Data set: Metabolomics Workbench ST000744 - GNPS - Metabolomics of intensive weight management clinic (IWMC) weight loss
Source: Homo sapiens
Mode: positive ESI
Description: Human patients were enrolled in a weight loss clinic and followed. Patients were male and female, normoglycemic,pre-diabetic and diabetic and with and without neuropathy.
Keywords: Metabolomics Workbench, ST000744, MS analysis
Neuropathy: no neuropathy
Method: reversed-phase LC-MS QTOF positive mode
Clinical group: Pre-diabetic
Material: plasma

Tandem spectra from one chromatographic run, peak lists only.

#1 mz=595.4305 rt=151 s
595.4384	100
577.4858	53
559.4742	25
560.4793	21
435.3441	10
578.4819	9
391.3541	9
279.2323	6
317.1134	6
405.3840	4
421.3669	4
417.3295	3
277.2160	2
535.3753	2
185.1181	2
295.2261	2
403.3575	2
375.3465	2
417.3758	2
463.3747	2
542.4849	2
593.5319	2
305.2368	1
316.1977	1
524.4513	1
523.4423	1
263.2489	1
319.1940	1
412.3364	1
147.1110	1
139.1100	1
121.1007	1
513.4637	1
405.3642	1
541.4631	1
280.2304	1

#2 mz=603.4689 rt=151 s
603.4669	100
321.2107	68
585.4487	3
585.5068	2
339.2184	2
59.0628	1
323.2700	1
322.2671	1
542.2209	1
101.1032	1

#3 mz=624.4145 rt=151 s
624.4171	100
59.0617	15
607.5034	5
607.4537	3
184.0646	3
564.3383	2
309.2063	2
301.1382	1
622.4373	1
607.4874	1
571.4883	1

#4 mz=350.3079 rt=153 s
309.2103	100
350.3045	64
333.0023	37
151.0880	16
333.3006	12
254.9862	11
89.0630	8
151.1123	8
137.0959	8
296.9143	8
287.9024	8
195.1219	6
151.1028	5
246.1414	4

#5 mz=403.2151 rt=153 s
403.2158	100
321.2141	35
343.1948	5
59.0640	4
361.2283	3
291.2264	3
385.3079	3
191.1792	2
307.2255	2
67.0510	2
385.2400	2
385.2871	2
385.3481	2
95.0867	2
329.1577	2
81.0713	1

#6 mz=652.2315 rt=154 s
635.3007	100
184.0755	33
635.3322	31
322.2130	21
579.2247	20
321.2213	14
635.4709	12
634.1658	12
592.4587	11
186.0749	10
321.2036	9
644.3344	9
635.2653	9
635.3730	9
570.2435	8
185.0731	5
335.2727	4
652.2297	3
579.2468	3
59.0605	3
523.1522	3

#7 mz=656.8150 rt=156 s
639.3119	100
637.3061	77
583.2488	35
656.8091	27
640.3146	27
581.2440	25
654.3334	13
582.2499	8
584.2558	7
527.1878	7
638.3080	5
525.1793	5
526.1863	5
648.2983	3
337.0252	3
393.0875	2
395.0888	2
528.1848	2
338.0253	2
469.1198	1
471.1240	1
339.0258	1
470.1278	1
394.0912	1

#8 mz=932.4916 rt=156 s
637.3067	100
654.3334	56
932.4889	17
581.2403	12
279.1595	2
525.1792	2

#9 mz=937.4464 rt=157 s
937.4432	100
659.2892	95
301.1400	36
638.3174	1

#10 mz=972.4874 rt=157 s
637.3065	100
654.3331	36
972.4836	31
581.2432	15
638.3113	15
655.3392	4
525.1777	2
582.2490	2

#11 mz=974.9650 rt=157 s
637.3063	100
659.2872	78
974.9620	76
654.3323	20
638.3095	15
581.2433	13
660.2953	9
639.3085	4
966.4453	4
655.3322	4
640.3137	2
525.1845	2
656.8022	2
582.2425	2
966.9469	2
971.8667	1
656.3293	1

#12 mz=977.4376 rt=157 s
977.4362	100
659.2911	86
660.2886	11
974.3708	2
638.3105	2
640.3201	2
659.7858	2
639.3162	1
661.3045	1
654.3439	1

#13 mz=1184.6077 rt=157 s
531.2748	100
1184.6079	61
548.3029	15
637.3010	8
397.2030	5
654.3251	3
411.1794	2
119.0854	2
307.1191	2
263.1314	1

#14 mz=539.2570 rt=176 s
539.2559	100
159.0799	21
483.1924	12
522.4275	6
175.0148	6
231.0791	6
522.4072	3
107.0492	3
253.1179	2
521.4523	2
504.4309	2
479.2011	2
223.1640	2
131.0835	2
184.0732	2
486.4285	1
373.1124	1
521.3975	1
261.1068	1
434.9229	1
392.3630	1
131.0531	1
261.1151	1
253.1310	1
521.4281	1
121.0625	1
481.2562	1
468.3760	1
115.0494	1
389.1559	1
59.0629	1
144.0634	1
141.0788	1
133.0611	1
287.1244	1
287.1411	1

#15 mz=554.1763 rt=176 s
371.1027	100
355.0719	65
554.1750	31
223.0636	24
281.0504	21
267.0005	20
420.1855	10
207.0306	10
537.1595	10
297.0854	6
537.1439	6
503.1123	5
537.4383	5
265.0155	3
537.4656	3
519.1269	3
419.1850	3
250.9709	3

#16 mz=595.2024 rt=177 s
560.4781	100
578.4908	72
595.2087	34
577.4851	30
542.4639	28
317.1181	27
559.4687	11
392.3691	10
405.3783	9
524.4670	8
464.3961	7
524.4433	7
59.0629	7
280.2379	6
279.2230	6
391.3594	6
297.2404	5
535.3843	5
558.7256	4
279.2361	4
535.1651	3
423.3780	3
391.3821	3
281.2479	3
541.4626	3
559.4911	2
514.4673	2
447.3601	2
418.3716	2
415.3622	2
384.3013	2
123.1180	2
535.3285	2
577.5319	2
578.2502	2
315.2493	2

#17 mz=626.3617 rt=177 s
626.3640	100
88.1124	14
433.3682	6
609.4888	4
609.4005	3
591.4744	2
609.4470	2
609.2847	2
167.0751	1
591.5067	1
573.4188	1
566.3666	1
492.3736	1
531.2850	1
624.4590	1
609.2663	1
609.5416	1
544.3137	1
301.1414	1
279.1541	1
195.1374	1

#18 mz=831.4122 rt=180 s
553.2573	100
831.4172	28
301.1422	10
419.1802	2
813.5728	1

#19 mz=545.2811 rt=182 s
435.1696	100
545.2825	42
229.0028	29
183.0411	11
379.1105	10
165.0310	4
144.9443	2
321.2374	1
119.0874	1

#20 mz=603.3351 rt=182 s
603.3392	100
323.2812	14
435.1659	9
59.0620	5
545.2830	4
543.1929	4
543.3771	4
483.1857	3
543.3541	3
325.1849	2
568.4223	2
379.1265	1
121.1014	1

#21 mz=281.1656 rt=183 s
151.0279	100
150.0264	80
149.0230	47
281.1666	24
207.0909	14
206.0887	7
121.0265	4
122.0318	3
205.0847	3
123.0306	3
263.2422	2
165.1268	2
93.0344	1
94.0342	1
253.2477	1
57.0715	1

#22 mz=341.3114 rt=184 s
59.0629	100
301.1429	92
323.2273	40
152.0578	27
281.2476	22
91.0602	21
228.0780	13
85.0640	13
323.2572	12
323.3326	12
247.0497	10
240.1175	10
167.0869	9
147.1100	8
137.1302	8
229.0361	7
154.0838	6
153.0719	3
93.0760	2

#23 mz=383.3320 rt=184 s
383.3325	100
301.1409	37
323.2245	11
365.3173	2
309.2086	2
322.9997	1
81.0696	1
200.9389	1
324.2274	1
322.9198	1
322.9723	1
59.0602	1
104.9900	1
145.1011	1
247.2383	1
131.0886	1
121.1034	1
107.0861	1
101.1037	1
357.0232	1

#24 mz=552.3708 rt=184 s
535.3441	100
184.0714	34
119.0846	31
494.2356	19
476.2302	19
534.4711	17
401.2733	8
415.2531	5
397.2289	5
498.4449	5
198.0857	4
371.1101	4
535.5469	4
534.3782	4
534.4304	4
534.5576	4
59.0611	3
265.1862	3
415.2290	3
379.3079	3
203.1297	3
279.1622	3
249.1839	2
517.4775	2
489.4212	2
205.1655	2
274.1746	2
135.0809	1
490.2724	1

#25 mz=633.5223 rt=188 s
633.5129	100
616.1859	22
59.0634	7
353.1964	4
498.1397	3
597.4270	3
556.1581	2
571.2025	2
571.1735	2
573.3547	2
557.1612	2
573.1570	1
555.1367	1
616.3646	1
615.4993	1
597.4609	1
573.2026	1
615.5266	1
513.3268	1
353.2095	1
339.2710	1
319.2277	1
308.2579	1
279.1625	1

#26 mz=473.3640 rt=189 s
473.3657	100
59.0623	11
413.2686	6
430.3296	4
420.3931	4
438.4035	1
309.2173	1
456.3280	1
420.2419	1
413.2860	1
420.2115	1
310.2117	1
303.1918	1
301.1480	1
129.0980	1

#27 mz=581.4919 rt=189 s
581.4863	100
525.3785	21
302.1408	18
301.1393	17
563.4896	11
303.1539	11
59.0613	11
546.4794	10
220.1796	8
545.4855	6
521.3438	4
219.1671	4
303.1349	2
546.5105	2
545.5085	2
528.4828	2
219.1765	2
525.3386	1
521.2477	1
461.3194	1
219.1879	1
179.1788	1

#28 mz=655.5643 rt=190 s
638.3129	100
655.5643	97
582.2477	26
59.0620	8
526.1938	5
653.5027	4
525.1825	3
614.5068	2
393.0977	2
619.4186	2
311.1577	2
337.0258	2
526.1680	1
377.1250	1
614.1934	1
581.2612	1
349.2658	1
595.3909	1
637.3954	1

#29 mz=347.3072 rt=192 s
329.2992	100
347.3072	42
255.2577	18
330.0215	11
330.9932	6
72.0869	5
253.2589	5
235.2487	5
327.2917	5
294.9168	4
95.0907	4
254.2554	4
59.0634	4
58.0754	3
329.2545	3
287.0141	3
71.0942	3
69.0456	3
254.0051	3
81.0692	2
98.1092	2
85.1020	1
175.0018	1

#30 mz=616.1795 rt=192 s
616.1783	100
557.1661	12
281.2466	2
599.5153	1
498.1464	1
581.5165	1
614.2338	1
299.2631	1
317.2688	1

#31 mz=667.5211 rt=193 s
667.5217	100
607.4937	21
309.2103	17
323.2267	17
383.2481	4
607.4098	1
365.2368	1
607.4343	1
341.2326	1
625.5023	1

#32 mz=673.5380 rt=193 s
329.2435	100
673.5369	81
367.2844	16
613.5049	7
389.2668	6
631.5067	1
671.3846	1
315.2217	1

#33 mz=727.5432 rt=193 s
667.5213	100
443.2691	17
727.5411	13
309.2096	10
607.4977	8
383.2480	6
323.2245	5

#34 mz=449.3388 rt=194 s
449.3379	100
59.0625	39
367.2835	22
389.2564	10
104.9910	2
432.3472	2
315.2353	1
407.2615	1
405.2508	1
307.2492	1
393.0703	1
179.0507	1
315.2198	1
408.2938	1
407.2820	1
389.3013	1

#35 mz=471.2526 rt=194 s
471.2570	100
413.2646	17
436.3854	14
328.2960	12
454.2994	6
418.3736	4
385.2067	4
329.2418	3
327.2900	3
436.2802	3
390.3917	3
454.4147	2
329.2554	2
59.0631	2
418.3965	2
454.3667	2
408.4066	2
454.3846	2
301.1401	2
427.1785	1
453.3528	1
436.3453	1
413.3036	1
454.2013	1
411.3454	1
436.3013	1
454.3231	1
370.1469	1
325.1125	1
310.2434	1
151.1113	1
95.0833	1
81.0732	1

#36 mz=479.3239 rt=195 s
479.3270	100
59.0631	18
88.1130	10
419.2332	5
461.3930	4
309.2078	4
89.1167	3
443.3457	2
461.3483	2
149.0248	1
323.2325	1
461.4159	1
367.1670	1
443.3735	1
444.3599	1
279.1505	1
443.2080	1
167.9912	1
425.3564	1
420.2079	1
443.4070	1
443.2594	1
443.2798	1
419.1715	1
375.1617	1
89.0711	1

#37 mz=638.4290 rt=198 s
638.4294	100
582.2811	25
59.0627	12
354.1900	6
353.1894	6
526.2155	5
621.3182	4
165.0314	3
581.2845	2
297.1218	2
603.4980	1
636.3029	1
621.4985	1
509.1932	1

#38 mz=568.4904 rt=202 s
568.4839	100
533.4579	56
551.4615	54
515.4450	36
497.4312	15
327.2122	8
279.2318	7
417.3760	5
497.4625	4
133.0931	4
265.2231	4
184.0651	3
533.5115	3
508.2361	3
487.4690	3
413.3683	3
293.2427	2
283.1674	2
473.4518	2
387.3265	2
207.2091	2
88.1104	2
313.3307	2
309.1921	2
487.4428	1
479.4270	1
415.3449	1
177.1120	1
357.3375	1
151.1117	1
135.1111	1
131.0875	1
284.2848	1
263.2289	1
59.0671	1
89.0609	1

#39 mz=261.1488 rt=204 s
98.9750	100
159.9955	65
99.9780	60
160.0320	53
141.0022	51
159.0319	49
201.0680	37
158.9911	34
244.1154	34
244.1706	27
141.0397	26
140.0019	20
159.0025	5

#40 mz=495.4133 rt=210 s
413.2672	100
495.4164	21
301.1443	5
477.2353	4
59.0618	2
418.3835	2
478.3997	2
102.1257	2
442.3908	1
460.3870	1
477.4360	1
435.2371	1
435.3796	1
